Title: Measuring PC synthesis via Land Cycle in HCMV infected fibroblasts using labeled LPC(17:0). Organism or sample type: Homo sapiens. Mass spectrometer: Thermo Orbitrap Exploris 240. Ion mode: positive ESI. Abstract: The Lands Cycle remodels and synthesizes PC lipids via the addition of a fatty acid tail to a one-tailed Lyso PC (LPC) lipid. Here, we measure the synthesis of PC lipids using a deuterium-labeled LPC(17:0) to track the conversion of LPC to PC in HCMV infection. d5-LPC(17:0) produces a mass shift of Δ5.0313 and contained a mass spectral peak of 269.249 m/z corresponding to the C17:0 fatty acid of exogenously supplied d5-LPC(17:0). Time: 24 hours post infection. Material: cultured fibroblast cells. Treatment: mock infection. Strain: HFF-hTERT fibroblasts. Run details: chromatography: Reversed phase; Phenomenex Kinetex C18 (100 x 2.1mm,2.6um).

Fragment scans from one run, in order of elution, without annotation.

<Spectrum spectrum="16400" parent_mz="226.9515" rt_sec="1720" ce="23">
<mass_to_charge>138.1122 93.1192 77.8718 72.8839</mass_to_charge>
<RelativeIntensity>999 990 978 830</RelativeIntensity>
</Spectrum>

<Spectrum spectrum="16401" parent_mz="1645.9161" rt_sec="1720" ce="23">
<mass_to_charge>985.6484 1300.4652 247.2675 600.7155 164.3002 471.1716 227.2696</mass_to_charge>
<RelativeIntensity>999 909 839 795 754 717 681</RelativeIntensity>
</Spectrum>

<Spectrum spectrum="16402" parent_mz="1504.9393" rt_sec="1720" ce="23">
<mass_to_charge>1119.7101 904.3164 603.5489 268.1114 187.3851 511.4265 801.1035 247.3691 288.1915 877.3386 171.6447 1026.7762 929.3944 986.9673</mass_to_charge>
<RelativeIntensity>999 961 928 919 894 893 869 858 851 850 849 816 810 800</RelativeIntensity>
</Spectrum>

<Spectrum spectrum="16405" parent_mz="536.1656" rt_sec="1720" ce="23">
<mass_to_charge>299.0619 503.1084 281.0508 178.9962 375.2857 249.0263 150.1616 464.3260</mass_to_charge>
<RelativeIntensity>999 453 354 251 251 247 229 219</RelativeIntensity>
</Spectrum>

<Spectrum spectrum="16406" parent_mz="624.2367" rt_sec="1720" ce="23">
<mass_to_charge>295.1031 88.9783 239.0959 255.3212 421.3241</mass_to_charge>
<RelativeIntensity>999 846 833 768 650</RelativeIntensity>
</Spectrum>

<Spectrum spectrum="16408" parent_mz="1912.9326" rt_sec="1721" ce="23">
<mass_to_charge>373.7495 154.7496 274.6693 228.4751 232.6490 186.4798 465.1574 277.1458 351.4294 181.1433 203.0702 372.1761 288.8181 393.8001 223.6336 205.3061</mass_to_charge>
<RelativeIntensity>999 964 918 893 868 859 855 853 841 830 828 819 817 804 791 762</RelativeIntensity>
</Spectrum>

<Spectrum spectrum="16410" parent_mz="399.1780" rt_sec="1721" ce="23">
<mass_to_charge>399.1778 83.9632 370.9338 259.1170 270.1258</mass_to_charge>
<RelativeIntensity>999 26 21 20 20</RelativeIntensity>
</Spectrum>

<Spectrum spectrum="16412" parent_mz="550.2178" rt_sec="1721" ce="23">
<mass_to_charge>237.1722 296.1564 84.9790 163.0113 346.2249 296.0998 160.0438</mass_to_charge>
<RelativeIntensity>999 886 808 806 798 779 744</RelativeIntensity>
</Spectrum>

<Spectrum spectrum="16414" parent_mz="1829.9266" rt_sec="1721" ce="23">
<mass_to_charge>1329.1818 1191.4592 381.1768 308.3703 359.0373 357.8976</mass_to_charge>
<RelativeIntensity>999 958 954 953 908 884</RelativeIntensity>
</Spectrum>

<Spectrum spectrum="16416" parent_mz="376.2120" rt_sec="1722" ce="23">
<mass_to_charge>325.9444 113.9028 140.8536 239.7249</mass_to_charge>
<RelativeIntensity>999 959 928 842</RelativeIntensity>
</Spectrum>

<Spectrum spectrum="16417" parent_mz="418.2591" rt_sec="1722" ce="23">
<mass_to_charge>85.8807 109.9657 128.0639 62.9814 58.9556 115.1350 273.9071</mass_to_charge>
<RelativeIntensity>999 974 965 895 880 829 819</RelativeIntensity>
</Spectrum>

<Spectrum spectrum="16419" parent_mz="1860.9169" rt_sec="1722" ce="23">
<mass_to_charge>202.0888 451.6086 318.7280 1464.1799 239.2141 975.6208 198.2936 979.1789 166.7388 1055.4323 618.9574 251.6043 170.0449 165.6341 297.2810 310.5100</mass_to_charge>
<RelativeIntensity>999 740 712 709 708 699 676 650 613 605 599 599 594 564 560 543</RelativeIntensity>
</Spectrum>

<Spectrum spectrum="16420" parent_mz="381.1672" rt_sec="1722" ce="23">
<mass_to_charge>162.5152 99.5157 121.7030 81.7613 167.5007 136.7869 335.5113 66.9234 209.7123 127.8059</mass_to_charge>
<RelativeIntensity>999 826 807 796 771 754 751 737 735 699</RelativeIntensity>
</Spectrum>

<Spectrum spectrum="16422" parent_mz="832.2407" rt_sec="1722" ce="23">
<mass_to_charge>355.0696 299.0608 239.0953 221.0846 202.0886 429.0899 281.0511 223.8423 359.0287 313.2510 347.1422 293.9448 645.4254</mass_to_charge>
<RelativeIntensity>999 227 225 222 171 160 138 130 114 112 95 93 90</RelativeIntensity>
</Spectrum>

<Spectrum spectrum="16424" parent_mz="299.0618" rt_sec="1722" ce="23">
<mass_to_charge>169.0570 144.0207 147.9540 76.0799 156.8204 109.0467</mass_to_charge>
<RelativeIntensity>999 980 885 880 853 761</RelativeIntensity>
</Spectrum>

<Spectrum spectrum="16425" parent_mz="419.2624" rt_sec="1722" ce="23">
<mass_to_charge>377.2331 53.0803 392.0443 344.6888 378.8558 113.8550 410.3496</mass_to_charge>
<RelativeIntensity>999 990 981 919 848 822 817</RelativeIntensity>
</Spectrum>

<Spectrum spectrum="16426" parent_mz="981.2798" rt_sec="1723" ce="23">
<mass_to_charge>202.0888 160.0567 102.8874 155.0796 571.9495 347.6552</mass_to_charge>
<RelativeIntensity>999 659 567 562 534 489</RelativeIntensity>
</Spectrum>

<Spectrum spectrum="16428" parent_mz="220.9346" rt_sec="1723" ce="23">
<mass_to_charge>90.9765 73.9951 88.9786</mass_to_charge>
<RelativeIntensity>999 185 173</RelativeIntensity>
</Spectrum>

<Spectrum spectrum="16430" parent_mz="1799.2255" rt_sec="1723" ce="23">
<mass_to_charge>317.4072 232.4148 992.5189 676.0458 327.7032 1426.0553 172.3064 1136.2900 240.2216</mass_to_charge>
<RelativeIntensity>999 825 787 782 774 771 767 761 724</RelativeIntensity>
</Spectrum>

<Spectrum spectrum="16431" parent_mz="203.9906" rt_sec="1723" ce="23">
<mass_to_charge>203.9906 49.0303</mass_to_charge>
<RelativeIntensity>999 128</RelativeIntensity>
</Spectrum>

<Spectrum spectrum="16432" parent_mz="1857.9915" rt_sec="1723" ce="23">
<mass_to_charge>968.5559 1313.8202 938.3953 275.5833 271.5490 198.8429</mass_to_charge>
<RelativeIntensity>999 947 938 910 903 828</RelativeIntensity>
</Spectrum>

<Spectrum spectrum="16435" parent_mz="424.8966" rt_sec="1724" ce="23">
<mass_to_charge>79.1232 110.7809 217.1199 151.4065 76.6304 120.2585 225.4318 72.4240 104.2310 218.6023 76.1792 138.8715 90.2627 51.2016 112.3153</mass_to_charge>
<RelativeIntensity>999 927 879 878 863 851 831 815 797 792 777 774 757 713 691</RelativeIntensity>
</Spectrum>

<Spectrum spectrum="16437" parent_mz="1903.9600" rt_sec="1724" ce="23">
<mass_to_charge>295.3766 333.6760 420.3549 1026.6934 803.6008 507.8345 1002.6426 737.8303 613.3121</mass_to_charge>
<RelativeIntensity>999 979 866 846 828 782 781 704 699</RelativeIntensity>
</Spectrum>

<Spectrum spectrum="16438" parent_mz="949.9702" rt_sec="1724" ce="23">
<mass_to_charge>345.1333 601.9001 613.0214 547.9819 385.2374 405.8790 155.9920 618.5972 811.0798 154.8209</mass_to_charge>
<RelativeIntensity>999 989 958 934 931 896 892 859 856 738</RelativeIntensity>
</Spectrum>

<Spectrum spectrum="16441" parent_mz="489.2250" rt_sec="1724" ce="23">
<mass_to_charge>489.2246 262.8262 411.8602 418.9922 331.9648 55.0192 218.1071</mass_to_charge>
<RelativeIntensity>999 97 91 89 84 81 80</RelativeIntensity>
</Spectrum>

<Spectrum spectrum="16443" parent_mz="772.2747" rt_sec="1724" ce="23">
<mass_to_charge>239.0952 221.0835 435.1915 385.3990 311.0518 437.1873 113.1162</mass_to_charge>
<RelativeIntensity>999 695 693 688 686 671 613</RelativeIntensity>
</Spectrum>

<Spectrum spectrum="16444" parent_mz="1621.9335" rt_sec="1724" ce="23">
<mass_to_charge>202.0889 815.6326 252.7612 298.0693 327.1903</mass_to_charge>
<RelativeIntensity>999 635 581 575 565</RelativeIntensity>
</Spectrum>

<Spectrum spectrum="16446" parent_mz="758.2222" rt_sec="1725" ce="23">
<mass_to_charge>299.0616 429.0881 503.1084 355.0701 415.0371 359.0293 281.0508 239.0951 221.0849 167.0556 758.2220 341.0192 225.0426 430.0905 215.8509 403.3132 537.7841 607.2313 175.1310 414.1895 299.0415</mass_to_charge>
<RelativeIntensity>999 594 503 397 395 336 317 207 175 109 93 87 65 61 59 56 51 50 48 47 37</RelativeIntensity>
</Spectrum>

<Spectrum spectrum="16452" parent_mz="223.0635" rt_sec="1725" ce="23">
<mass_to_charge>223.0636 203.1098 135.8564 69.0789</mass_to_charge>
<RelativeIntensity>999 213 202 171</RelativeIntensity>
</Spectrum>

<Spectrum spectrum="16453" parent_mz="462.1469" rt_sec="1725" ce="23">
<mass_to_charge>202.0658 298.4883 58.7935 271.6129 113.0664 74.6225 125.5365 223.1610</mass_to_charge>
<RelativeIntensity>999 708 703 700 674 673 637 574</RelativeIntensity>
</Spectrum>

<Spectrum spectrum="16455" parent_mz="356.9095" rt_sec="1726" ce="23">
<mass_to_charge>73.0468 287.0081 218.7836 240.8516</mass_to_charge>
<RelativeIntensity>999 770 745 682</RelativeIntensity>
</Spectrum>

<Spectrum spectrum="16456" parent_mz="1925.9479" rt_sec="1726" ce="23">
<mass_to_charge>291.7249 246.2354</mass_to_charge>
<RelativeIntensity>999 977</RelativeIntensity>
</Spectrum>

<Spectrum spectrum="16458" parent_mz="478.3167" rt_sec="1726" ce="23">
<mass_to_charge>318.0496 228.8055 136.0270 117.8561 212.0682</mass_to_charge>
<RelativeIntensity>999 916 885 854 793</RelativeIntensity>
</Spectrum>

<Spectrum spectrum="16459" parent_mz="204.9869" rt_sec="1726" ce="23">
<mass_to_charge>204.9871 88.9781 65.0259 116.8431 105.0340 88.0855</mass_to_charge>
<RelativeIntensity>999 193 118 108 102 90</RelativeIntensity>
</Spectrum>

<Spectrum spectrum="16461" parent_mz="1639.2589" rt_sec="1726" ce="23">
<mass_to_charge>975.7143 316.6214 156.7650 337.2163 498.3302 191.7281 388.1472 416.9505 216.3575</mass_to_charge>
<RelativeIntensity>999 937 924 919 874 872 849 839 773</RelativeIntensity>
</Spectrum>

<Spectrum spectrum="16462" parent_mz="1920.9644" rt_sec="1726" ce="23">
<mass_to_charge>1306.0482 1753.8352 1874.2560 783.7339 473.3338 381.1870 312.9587 266.4222</mass_to_charge>
<RelativeIntensity>999 936 934 899 807 796 762 719</RelativeIntensity>
</Spectrum>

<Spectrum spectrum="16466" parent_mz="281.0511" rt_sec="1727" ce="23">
<mass_to_charge>281.0509 107.9802 208.2273 63.0578 63.9360 57.9957</mass_to_charge>
<RelativeIntensity>999 514 438 436 426 382</RelativeIntensity>
</Spectrum>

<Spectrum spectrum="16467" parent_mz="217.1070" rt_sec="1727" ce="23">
<mass_to_charge>217.1061 155.0704 188.1790 118.0818 68.0775</mass_to_charge>
<RelativeIntensity>999 358 227 217 202</RelativeIntensity>
</Spectrum>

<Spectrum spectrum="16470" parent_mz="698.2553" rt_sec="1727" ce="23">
<mass_to_charge>295.1039 239.0947 369.1214 395.7608 412.0726 170.1586 580.7787 172.9970 92.0008 492.0340 349.2171 225.0439 105.8897 167.0550</mass_to_charge>
<RelativeIntensity>999 678 645 504 475 441 441 434 422 410 405 400 398 357</RelativeIntensity>
</Spectrum>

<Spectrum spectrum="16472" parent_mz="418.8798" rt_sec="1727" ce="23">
<mass_to_charge>202.0654 274.8364 65.9147 319.1613 100.9889 65.0692</mass_to_charge>
<RelativeIntensity>999 506 501 467 463 441</RelativeIntensity>
</Spectrum>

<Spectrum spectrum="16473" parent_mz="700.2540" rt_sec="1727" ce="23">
<mass_to_charge>492.1653 83.0976 639.8995 111.8968 170.9895 121.0783 118.0705 570.3222</mass_to_charge>
<RelativeIntensity>999 996 986 948 939 931 906 906</RelativeIntensity>
</Spectrum>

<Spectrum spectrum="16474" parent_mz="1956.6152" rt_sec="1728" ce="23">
<mass_to_charge>883.6608 1181.6279 1022.7198 379.4199 596.4890 176.5914 306.6560 590.2719 1102.3916 1149.2112 190.9567 299.1253 174.9376 179.4661</mass_to_charge>
<RelativeIntensity>999 964 947 906 888 849 842 840 832 817 816 751 725 715</RelativeIntensity>
</Spectrum>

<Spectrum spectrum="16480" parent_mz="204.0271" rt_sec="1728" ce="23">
<mass_to_charge>204.0267 181.9355 59.0576 143.9300</mass_to_charge>
<RelativeIntensity>999 135 124 120</RelativeIntensity>
</Spectrum>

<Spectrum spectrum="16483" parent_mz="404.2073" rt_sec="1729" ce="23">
<mass_to_charge>98.8629 164.0638 295.3568 93.0534 140.8436 186.9927 224.7587</mass_to_charge>
<RelativeIntensity>999 897 891 873 870 850 819</RelativeIntensity>
</Spectrum>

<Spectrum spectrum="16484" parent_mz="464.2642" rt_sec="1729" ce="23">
<mass_to_charge>202.0655 88.9782 77.9934 83.9116 95.1238</mass_to_charge>
<RelativeIntensity>999 610 540 525 497</RelativeIntensity>
</Spectrum>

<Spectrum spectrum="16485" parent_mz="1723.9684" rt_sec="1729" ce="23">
<mass_to_charge>202.0887 846.0558 1296.3917 1616.4122 197.2906 333.8160 745.9236 531.1075 525.1976</mass_to_charge>
<RelativeIntensity>999 674 654 596 561 550 527 525 511</RelativeIntensity>
</Spectrum>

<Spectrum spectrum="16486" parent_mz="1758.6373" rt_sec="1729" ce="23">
<mass_to_charge>871.1062 396.6481 292.1141 216.0064</mass_to_charge>
<RelativeIntensity>999 948 858 823</RelativeIntensity>
</Spectrum>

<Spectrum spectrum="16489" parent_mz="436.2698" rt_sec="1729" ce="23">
<mass_to_charge>51.9710 55.0414 140.1209 203.8508 200.8631 56.0618 187.2368</mass_to_charge>
<RelativeIntensity>999 974 951 936 867 849 836</RelativeIntensity>
</Spectrum>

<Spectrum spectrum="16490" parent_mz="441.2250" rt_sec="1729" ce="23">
<mass_to_charge>441.2245 64.0293 225.8426 410.9351 213.1762 76.9680</mass_to_charge>
<RelativeIntensity>999 50 46 43 41 40</RelativeIntensity>
</Spectrum>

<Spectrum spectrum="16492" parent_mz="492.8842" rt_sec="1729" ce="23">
<mass_to_charge>177.9916 76.0990 150.0736 145.9932</mass_to_charge>
<RelativeIntensity>999 984 979 907</RelativeIntensity>
</Spectrum>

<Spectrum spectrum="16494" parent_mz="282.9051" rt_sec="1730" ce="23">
<mass_to_charge>66.0112 64.8941 70.8766 106.0134</mass_to_charge>
<RelativeIntensity>999 968 888 831</RelativeIntensity>
</Spectrum>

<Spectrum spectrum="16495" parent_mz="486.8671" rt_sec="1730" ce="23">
<mass_to_charge>202.0889 161.0635 417.7800 247.1127 68.0876</mass_to_charge>
<RelativeIntensity>999 740 578 532 490</RelativeIntensity>
</Spectrum>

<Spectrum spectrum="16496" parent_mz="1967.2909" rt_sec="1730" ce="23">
<mass_to_charge>1731.4049 1097.9302 735.8366 716.4648 427.7932</mass_to_charge>
<RelativeIntensity>999 952 932 931 926</RelativeIntensity>
</Spectrum>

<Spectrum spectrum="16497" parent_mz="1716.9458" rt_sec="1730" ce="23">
<mass_to_charge>202.0888 612.1252 153.1361 349.8644 1430.7197 203.8058 223.9736 163.0766 420.1324</mass_to_charge>
<RelativeIntensity>999 639 609 592 592 563 556 547 530</RelativeIntensity>
</Spectrum>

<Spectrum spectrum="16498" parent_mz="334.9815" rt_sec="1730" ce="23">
<mass_to_charge>205.0235 78.1092 154.0141 108.0742 93.0207</mass_to_charge>
<RelativeIntensity>999 531 525 462 453</RelativeIntensity>
</Spectrum>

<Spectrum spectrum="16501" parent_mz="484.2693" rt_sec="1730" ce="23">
<mass_to_charge>484.2763 255.0296 155.0327 311.3335 471.0607 59.9212 135.8726 58.9887</mass_to_charge>
<RelativeIntensity>999 978 867 837 818 808 795 785</RelativeIntensity>
</Spectrum>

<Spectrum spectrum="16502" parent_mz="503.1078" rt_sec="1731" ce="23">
<mass_to_charge>415.0366 299.0613 281.0502 167.0555 149.0451 503.1050 393.1329 376.4241 293.8726 296.7421</mass_to_charge>
<RelativeIntensity>999 799 535 520 393 376 351 296 289 270</RelativeIntensity>
</Spectrum>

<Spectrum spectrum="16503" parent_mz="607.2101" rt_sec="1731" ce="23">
<mass_to_charge>75.4168 130.1922 245.5972 79.6252 272.8909 213.5272 80.2464 96.4343 184.2132 66.3926 312.3712 71.7007</mass_to_charge>
<RelativeIntensity>999 914 881 877 860 846 823 814 813 808 792 757</RelativeIntensity>
</Spectrum>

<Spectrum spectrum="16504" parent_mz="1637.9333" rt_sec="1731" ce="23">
<mass_to_charge>559.1628 385.7553 180.5632 1344.0139 224.8578</mass_to_charge>
<RelativeIntensity>999 973 964 960 854</RelativeIntensity>
</Spectrum>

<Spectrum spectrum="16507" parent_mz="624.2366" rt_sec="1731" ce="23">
<mass_to_charge>202.0889 173.8758 172.0092 129.1532 426.9398 363.7399 254.3114</mass_to_charge>
<RelativeIntensity>999 608 598 576 528 518 489</RelativeIntensity>
</Spectrum>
